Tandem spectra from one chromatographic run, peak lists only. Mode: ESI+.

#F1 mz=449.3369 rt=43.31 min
92.9484 [26] | 95.0854 [69] | 97.1006 [41] | 106.9259 [28] | 109.0760 [42] | 109.1008 [100] | 123.0809 [28] | 123.1164 [97] | 125.1313 [33] | 126.0391 [27] | 128.9530 [49] | 137.0962 [36] | 137.1328 [59] | 164.9212 [39] | 171.0033 [29] | 206.1049 [30] | 206.9782 [50] | 216.1969 [32] | 325.8916 [31] | 350.8380 [43].

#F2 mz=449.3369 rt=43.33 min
109.0856 [7] | 125.1346 [5] | 163.1001 [4] | 184.9943 [3] | 207.1496 [4] | 209.1899 [4] | 221.2168 [4] | 223.1325 [4] | 261.9387 [3] | 285.1515 [3] | 295.0251 [3] | 305.2869 [5] | 307.3634 [5] | 327.1484 [3] | 329.0630 [4] | 361.3085 [7] | 362.7137 [4] | 363.4009 [8] | 364.0668 [4] | 365.0424 [8] | 375.2831 [7] | 387.1178 [3] | 389.3578 [20] | 390.3953 [8] | 391.3101 [12] | 392.3754 [5] | 393.3658 [14] | 402.1005 [4] | 406.6938 [8] | 407.3752 [4] | 412.1119 [4] | 413.3764 [8] | 430.7317 [3] | 431.3717 [100] | 432.3090 [12] | 433.1798 [13].

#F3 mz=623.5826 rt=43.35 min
286.1902 [100] | 286.9560 [2] | 493.2768 [2] | 503.0886 [4] | 535.5504 [3] | 538.6118 [2] | 547.5660 [36] | 548.5828 [2] | 563.3764 [4] | 564.3588 [3] | 565.4871 [4] | 566.2172 [2] | 567.3333 [4] | 587.6633 [2] | 605.3609 [12] | 606.3740 [5].

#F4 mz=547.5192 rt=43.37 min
210.1459 [100] | 227.1462 [30] | 512.5453 [3] | 529.4908 [8] | 530.5214 [88] | 531.4794 [3].

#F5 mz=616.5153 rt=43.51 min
280.1286 [53] | 306.1226 [7] | 308.2578 [8] | 309.2427 [10] | 317.1543 [6] | 337.3520 [18] | 359.0152 [9] | 361.3738 [9] | 365.8641 [7] | 453.4341 [10] | 465.3325 [8] | 491.3244 [8] | 495.1306 [11] | 499.9055 [17] | 512.4173 [6] | 518.3977 [7] | 524.2095 [10] | 529.4899 [19] | 531.1624 [32] | 532.1781 [20] | 543.4419 [6] | 544.3018 [11] | 553.1655 [8] | 556.1357 [19] | 557.2219 [20] | 558.4836 [78] | 559.4836 [15] | 571.4396 [7] | 572.4006 [8] | 580.5369 [11] | 581.4574 [6] | 582.4658 [7] | 598.4186 [98] | 599.5366 [100] | 607.7012 [45] | 608.4341 [13].

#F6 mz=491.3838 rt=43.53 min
123.1390 [6] | 177.2035 [6] | 237.1632 [7] | 239.1964 [6] | 251.2665 [4] | 253.2606 [4] | 281.1152 [5] | 289.2182 [4] | 329.2227 [7] | 341.3043 [6] | 351.4145 [5] | 357.2570 [4] | 363.7122 [4] | 371.2408 [13] | 377.4405 [5] | 383.2374 [5] | 403.3928 [8] | 404.2670 [5] | 406.0908 [9] | 407.0466 [7] | 417.4527 [11] | 418.2092 [5] | 431.3614 [38] | 433.4587 [9] | 434.4658 [7] | 447.1348 [10] | 448.1730 [5] | 449.3905 [5] | 455.4099 [15] | 456.4505 [8] | 463.4395 [13] | 473.4210 [100] | 474.4283 [27] | 480.1583 [5] | 482.2762 [10] | 482.9462 [4].

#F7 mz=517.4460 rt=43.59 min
363.3593 [17] | 405.3474 [100] | 406.0775 [4] | 445.4754 [4] | 502.4514 [13].

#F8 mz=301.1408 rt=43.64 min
83.1143 [9] | 97.1342 [9] | 115.1257 [17] | 135.1585 [3] | 162.1176 [15] | 165.1811 [7] | 171.1782 [8] | 181.0318 [12] | 185.8722 [7] | 188.1375 [9] | 191.1093 [13] | 193.1183 [27] | 195.1295 [9] | 203.1907 [9] | 203.9589 [8] | 214.0917 [32] | 215.2295 [12] | 216.2201 [7] | 218.2032 [11] | 237.3003 [6] | 240.2936 [100] | 241.0713 [62] | 242.1601 [14] | 243.0783 [21] | 244.3075 [19] | 245.2413 [21] | 253.2526 [26] | 255.1444 [19] | 257.1101 [15] | 260.1965 [11] | 266.2877 [12] | 271.9182 [9] | 273.2008 [28] | 281.1124 [6] | 283.2768 [74] | 284.1167 [34].

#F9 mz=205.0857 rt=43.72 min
83.1060 [2] | 101.0758 [2] | 104.1164 [20] | 107.1031 [4] | 111.1455 [5] | 113.0891 [5] | 133.0323 [7] | 135.1353 [6] | 145.0740 [21] | 147.0769 [10] | 148.1918 [5] | 149.0787 [100] | 163.0946 [36] | 163.9975 [23] | 170.2224 [5] | 177.1310 [31] | 188.1008 [20].

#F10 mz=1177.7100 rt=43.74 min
724.5569 [3] | 884.6058 [15] | 885.6088 [43] | 886.6110 [100] | 1133.7139 [8] | 1159.6967 [2] | 1177.7056 [7].

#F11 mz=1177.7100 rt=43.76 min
884.7529 [14] | 885.6932 [40] | 886.6886 [100] | 887.5879 [2] | 1133.7407 [2] | 1159.8883 [5].

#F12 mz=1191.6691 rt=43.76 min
158.9960 [2] | 170.9962 [7] | 201.0066 [3] | 213.0062 [2] | 261.0274 [100] | 279.0382 [30] | 321.0485 [14] | 380.2466 [14] | 392.2474 [3] | 394.2619 [3] | 434.2571 [2] | 440.2681 [3] | 452.2679 [3] | 542.2992 [57] | 900.5794 [33] | 1191.6578 [4].

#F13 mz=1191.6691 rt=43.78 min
260.9921 [2] | 380.2360 [3] | 542.3099 [30] | 662.5216 [2] | 762.6111 [2] | 780.6331 [12] | 882.5901 [6] | 900.6409 [100] | 988.7280 [2] | 1173.7679 [20].

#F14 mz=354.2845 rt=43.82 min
103.0680 [100] | 118.1508 [2] | 175.0884 [67] | 337.2711 [37].

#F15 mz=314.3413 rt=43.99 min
296.3147 [54] | 297.2757 [2] | 314.3415 [100].

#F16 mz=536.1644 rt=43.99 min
149.0444 [53] | 167.0549 [20] | 221.0838 [11] | 223.0630 [9] | 225.0423 [3] | 239.0945 [6] | 281.0503 [60] | 299.0609 [100] | 326.9644 [3] | 341.0169 [8] | 344.9755 [22] | 355.0695 [2] | 359.0275 [16] | 415.0354 [45] | 417.8559 [6] | 476.8689 [5] | 503.1073 [3].

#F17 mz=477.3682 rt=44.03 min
123.1053 [3] | 125.0717 [3] | 149.1442 [6] | 181.1842 [3] | 207.2338 [4] | 329.3215 [5] | 332.2470 [4] | 336.3265 [4] | 349.4026 [4] | 351.2240 [3] | 352.2746 [3] | 361.3660 [8] | 362.3136 [4] | 377.2793 [3] | 379.4409 [3] | 389.2858 [4] | 390.3022 [3] | 391.2319 [3] | 393.2930 [9] | 401.4112 [4] | 403.3899 [9] | 417.0810 [8] | 417.9214 [8] | 419.3683 [21] | 420.3517 [14] | 421.3959 [10] | 431.4980 [10] | 433.0675 [15] | 434.1843 [5] | 449.3669 [4] | 458.7900 [7] | 459.4199 [100] | 460.3864 [74] | 461.3852 [10] | 462.3235 [3] | 469.1867 [8].

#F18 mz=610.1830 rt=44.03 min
149.0445 [17] | 167.0550 [6] | 221.0838 [26] | 225.0424 [2] | 239.0944 [16] | 281.0504 [13] | 285.0088 [31] | 299.0609 [20] | 336.0662 [2] | 344.9755 [5] | 355.0692 [100] | 400.9835 [9] | 415.0354 [10] | 418.9943 [8] | 489.0536 [2].

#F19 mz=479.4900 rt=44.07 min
140.1014 [100] | 141.0710 [7] | 367.0763 [3] | 404.4924 [3] | 405.4691 [15] | 406.4661 [2] | 419.2274 [7] | 421.4159 [5] | 434.5328 [7] | 443.4352 [3] | 461.4726 [33] | 462.4413 [14].

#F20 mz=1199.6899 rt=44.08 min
132.9866 [7] | 226.0679 [4] | 336.0654 [100] | 337.0688 [45] | 338.0703 [14] | 705.5427 [3] | 706.5443 [3] | 884.6061 [5] | 885.6069 [17] | 886.6099 [37] | 1181.6770 [7] | 1199.6875 [8].

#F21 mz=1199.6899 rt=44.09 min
336.1511 [5] | 337.0795 [2] | 884.7247 [5] | 885.7250 [16] | 886.7590 [29] | 1181.7953 [100] | 1182.7948 [2].

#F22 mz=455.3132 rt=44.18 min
123.0717 [4] | 155.1716 [6] | 199.1457 [7] | 237.1254 [5] | 239.1990 [6] | 245.2802 [8] | 253.0526 [4] | 283.0540 [7] | 294.9948 [6] | 297.2981 [6] | 315.1318 [35] | 323.2449 [6] | 327.1820 [5] | 329.2268 [15] | 335.2675 [4] | 341.2985 [7] | 351.2513 [6] | 357.2718 [9] | 367.3059 [12] | 369.2787 [9] | 370.2446 [16] | 371.2022 [42] | 381.2848 [10] | 385.2971 [6] | 395.1814 [37] | 396.2126 [13] | 397.4235 [24] | 398.2937 [7] | 411.1707 [9] | 413.4465 [34] | 419.2439 [6] | 423.3291 [7] | 437.2882 [100] | 438.2334 [35] | 438.9920 [8] | 446.9420 [12].

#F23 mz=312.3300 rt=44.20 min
99.0720 [4] | 102.1279 [5] | 111.1349 [3] | 117.1166 [6] | 127.8820 [3] | 133.0413 [11] | 135.1111 [5] | 145.1450 [5] | 171.1439 [4] | 177.1006 [5] | 183.1517 [22] | 189.1011 [11] | 193.0969 [6] | 202.1195 [20] | 210.0212 [19] | 213.1614 [9] | 215.1937 [5] | 217.2068 [4] | 224.2221 [5] | 227.1215 [16] | 234.1760 [5] | 237.1616 [11] | 238.1400 [16] | 240.0674 [5] | 248.1239 [16] | 250.2181 [5] | 251.1532 [12] | 252.2318 [34] | 254.1212 [20] | 256.1658 [17] | 269.1198 [15] | 270.2415 [5] | 278.1484 [11] | 280.2604 [17] | 294.2472 [100] | 295.2574 [17].

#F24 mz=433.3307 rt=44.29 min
85.0854 [37] | 99.1188 [16] | 127.0635 [67] | 141.0643 [75] | 149.0221 [7] | 167.0448 [2] | 275.0505 [85] | 279.2992 [2] | 289.0966 [100] | 293.1726 [34] | 307.2116 [37] | 317.3738 [2] | 321.0018 [12] | 322.9431 [8] | 335.2596 [3] | 349.1961 [3] | 373.2493 [3] | 375.3333 [5] | 397.3361 [2] | 415.3153 [29] | 416.2654 [12].

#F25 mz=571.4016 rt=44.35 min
102.0913 [3] | 106.8807 [2] | 109.9628 [2] | 123.1165 [33] | 124.1199 [19] | 125.1241 [2] | 133.0853 [7] | 311.2950 [3] | 312.2986 [6] | 313.2993 [8] | 329.3194 [3] | 330.3296 [2] | 368.3517 [32] | 369.3543 [69] | 370.3579 [100] | 371.3614 [11] | 395.3672 [3] | 396.3689 [5].

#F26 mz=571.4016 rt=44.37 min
311.2817 [4] | 313.3524 [4] | 317.1355 [3] | 320.3739 [3] | 368.3947 [34] | 369.3652 [88] | 370.3354 [100] | 371.2132 [29] | 372.2927 [7] | 397.3336 [3] | 436.1024 [2] | 451.3920 [3] | 452.5078 [10] | 455.3519 [3] | 477.2914 [3] | 484.2693 [2] | 485.5606 [5] | 486.2887 [9] | 487.1818 [3] | 509.2359 [2] | 511.2509 [15] | 512.1755 [4] | 513.2652 [7] | 514.5639 [3] | 525.4140 [3] | 527.3033 [3] | 528.2910 [4] | 535.5543 [2] | 536.2707 [2] | 541.9583 [5] | 552.5349 [5] | 553.5917 [26] | 554.4739 [21] | 555.4794 [3] | 562.9862 [13] | 563.6209 [4].

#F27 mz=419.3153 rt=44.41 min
85.0739 [8] | 127.0432 [35] | 148.9396 [45] | 275.1258 [100] | 293.1408 [15] | 401.2812 [4].

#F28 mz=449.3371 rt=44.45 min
134.9592 [4] | 151.1216 [5] | 164.1971 [4] | 249.1429 [5] | 277.1029 [3] | 279.0384 [4] | 291.1675 [3] | 295.2075 [4] | 305.2351 [3] | 319.3164 [4] | 323.3134 [3] | 329.1970 [7] | 337.2564 [4] | 349.0436 [3] | 355.2530 [3] | 361.4067 [5] | 363.2769 [4] | 364.1070 [10] | 365.1555 [12] | 371.3886 [4] | 375.2184 [5] | 389.2261 [10] | 390.0937 [5] | 391.3322 [14] | 393.3521 [13] | 403.3016 [7] | 404.1649 [3] | 405.3211 [8] | 407.3641 [4] | 413.4667 [11] | 414.3103 [3] | 417.3922 [5] | 431.3552 [100] | 432.3411 [21] | 433.2858 [17] | 440.8786 [4].

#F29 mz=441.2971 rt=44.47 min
110.9588 [7] | 143.0755 [4] | 179.2033 [4] | 183.1032 [3] | 185.2066 [7] | 199.1788 [4] | 230.2201 [3] | 235.1820 [10] | 265.3310 [6] | 267.0959 [4] | 269.2060 [9] | 273.2607 [3] | 275.1094 [4] | 283.3252 [18] | 287.2487 [4] | 301.1042 [4] | 315.2141 [40] | 319.3531 [3] | 321.0808 [5] | 323.2093 [5] | 329.3104 [4] | 341.3966 [12] | 356.2260 [4] | 357.3446 [75] | 380.2752 [4] | 381.3033 [16] | 382.1432 [6] | 383.3506 [9] | 385.3250 [15] | 397.1496 [6] | 399.4539 [12] | 400.1406 [6] | 405.2920 [7] | 421.9660 [5] | 423.3963 [100] | 424.4295 [20].

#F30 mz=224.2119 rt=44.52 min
98.0955 [3] | 100.1313 [3] | 110.0740 [38] | 113.1055 [4] | 124.0722 [91] | 127.1004 [8] | 136.1413 [3] | 138.0766 [75] | 139.0816 [2] | 141.1699 [5] | 152.0829 [100] | 152.9872 [7] | 164.0936 [13] | 165.1840 [5] | 166.1264 [9] | 167.1349 [32] | 168.1558 [4] | 178.0664 [4] | 181.2228 [14] | 182.1602 [3] | 196.1426 [4] | 206.0841 [10] | 207.1553 [15].

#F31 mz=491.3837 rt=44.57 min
154.1635 [3] | 223.2521 [3] | 271.1661 [3] | 318.0933 [3] | 319.3159 [3] | 330.3754 [4] | 341.0610 [5] | 357.2574 [3] | 363.3930 [6] | 371.2528 [7] | 372.2431 [5] | 373.1957 [4] | 375.3155 [5] | 389.4275 [6] | 391.2385 [6] | 403.0695 [7] | 406.0542 [4] | 407.2249 [6] | 420.3522 [3] | 428.9931 [3] | 431.4920 [18] | 432.3588 [7] | 433.4624 [12] | 434.2880 [9] | 435.4026 [3] | 446.6654 [7] | 448.1396 [8] | 449.4795 [6] | 456.3631 [3] | 463.4558 [3] | 470.1893 [3] | 472.0932 [4] | 473.4423 [100] | 474.3702 [28] | 475.3531 [4] | 482.9495 [13].

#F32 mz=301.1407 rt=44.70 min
124.0418 [17] | 135.1047 [6] | 140.0407 [5] | 143.0282 [5] | 154.1623 [9] | 155.1951 [3] | 161.0899 [6] | 162.1619 [7] | 162.9920 [6] | 164.1983 [5] | 179.1188 [10] | 189.7761 [11] | 201.0981 [7] | 215.1127 [4] | 227.1142 [4] | 235.1034 [7] | 240.2940 [39] | 241.2010 [29] | 242.9746 [22] | 244.2288 [18] | 252.1212 [4] | 257.1317 [8] | 258.1121 [11] | 283.2833 [100] | 284.1757 [13].

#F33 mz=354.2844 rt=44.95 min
103.0640 [100] | 118.1326 [3] | 175.1093 [59] | 335.6676 [2] | 336.3887 [12] | 337.2990 [32].

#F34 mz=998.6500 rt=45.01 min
355.0869 [5] | 358.3039 [6] | 375.8529 [8] | 493.6864 [25] | 634.7020 [6] | 643.4010 [6] | 668.3148 [7] | 673.6684 [7] | 686.3754 [5] | 695.0671 [5] | 704.8077 [9] | 716.3961 [7] | 746.3567 [5] | 760.4249 [5] | 790.6427 [10] | 797.7328 [9] | 799.4865 [5] | 815.6949 [9] | 816.9192 [5] | 818.7515 [12] | 839.6818 [9] | 840.7329 [7] | 868.4327 [5] | 878.7880 [8] | 879.6663 [5] | 901.0166 [16] | 906.4285 [6] | 913.7554 [20] | 924.7380 [8] | 938.5852 [10] | 940.7509 [13] | 954.5796 [9] | 960.6138 [6] | 980.7185 [100] | 981.6187 [12] | 982.2988 [14].

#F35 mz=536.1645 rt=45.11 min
149.0446 [49] | 167.0551 [16] | 221.0841 [10] | 223.0631 [10] | 225.0427 [4] | 239.0946 [7] | 281.0506 [54] | 299.0612 [100] | 326.9648 [3] | 341.0172 [7] | 344.9760 [20] | 359.0279 [15] | 415.0359 [46] | 503.1056 [3].

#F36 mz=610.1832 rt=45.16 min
149.0444 [15] | 167.0549 [6] | 221.0838 [26] | 225.0427 [3] | 239.0942 [15] | 281.0503 [12] | 285.0088 [29] | 299.0609 [21] | 344.9759 [5] | 355.0691 [100] | 400.9836 [10] | 415.0355 [9] | 418.9939 [7] | 489.0551 [2].

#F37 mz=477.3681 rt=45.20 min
165.1180 [3] | 181.1974 [4] | 195.1861 [3] | 243.1076 [3] | 264.2786 [2] | 269.1710 [3] | 291.1329 [3] | 335.3870 [3] | 337.1253 [4] | 347.3801 [6] | 349.3923 [4] | 357.1717 [4] | 359.2465 [3] | 375.4181 [6] | 377.1731 [6] | 391.3143 [3] | 392.0930 [6] | 393.1737 [10] | 403.2866 [7] | 415.2458 [6] | 417.3813 [12] | 418.6567 [7] | 419.5097 [8] | 420.4088 [5] | 421.3927 [13] | 433.2951 [4] | 434.0899 [4] | 435.2788 [8] | 436.3494 [3] | 440.5014 [3] | 441.4818 [5] | 442.4173 [3] | 449.5108 [5] | 459.5061 [100] | 460.3626 [51] | 461.3322 [10].

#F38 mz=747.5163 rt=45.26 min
184.0730 [100] | 185.0764 [13] | 210.9363 [2] | 463.2213 [8] | 465.2357 [3] | 544.2237 [2] | 564.4664 [9].

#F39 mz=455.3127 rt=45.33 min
149.1011 [4] | 175.1017 [16] | 209.2480 [5] | 211.1041 [10] | 217.1396 [6] | 221.2780 [6] | 233.2368 [4] | 237.1308 [5] | 281.2663 [5] | 311.3419 [10] | 313.7758 [6] | 315.2779 [22] | 325.3820 [4] | 329.2814 [12] | 335.1778 [5] | 339.9944 [5] | 341.3911 [7] | 357.3939 [5] | 367.4047 [7] | 370.1678 [9] | 371.2107 [35] | 381.2742 [7] | 382.4616 [5] | 383.4584 [6] | 395.3019 [37] | 396.1840 [8] | 397.3247 [13] | 399.3955 [12] | 409.4785 [7] | 411.2296 [9] | 413.3838 [22] | 418.2480 [7] | 419.4308 [13] | 437.2757 [100] | 438.3697 [24] | 453.4311 [4].

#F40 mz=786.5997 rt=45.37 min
184.0125 [100] | 184.8846 [2] | 429.2165 [4] | 430.2881 [3] | 447.1914 [8] | 448.3959 [9] | 457.3386 [4] | 458.3228 [4] | 475.3567 [9] | 476.2836 [11] | 484.2628 [4] | 522.3898 [3] | 531.3847 [2] | 601.6614 [17] | 643.6119 [2] | 646.0034 [2] | 654.0117 [3] | 660.5509 [4] | 665.5377 [3] | 691.5490 [3] | 701.4385 [10] | 702.4586 [2] | 704.5283 [3] | 717.1382 [3] | 723.3127 [6] | 726.5255 [7] | 727.6658 [11] | 728.6206 [7] | 743.8004 [4] | 750.6765 [3] | 768.7426 [16] | 769.5759 [12].

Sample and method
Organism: Homo sapiens
Acquired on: LTQ Orbitrap Velos
Preparation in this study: MPLEx chloroform/methanol extraction; lipid (organic) phase analysed by LC-MS/MS on LTQ Orbitrap Velos, positive mode, HSS T3 column.
Run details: time: 36 h; extract: MPLEx chloroform/methanol, organic phase; method: lipidomics, positive mode, LTQ Orbitrap Velos, HSS T3 column; treatment: mock infection; material: primary human airway epithelial cells
Project: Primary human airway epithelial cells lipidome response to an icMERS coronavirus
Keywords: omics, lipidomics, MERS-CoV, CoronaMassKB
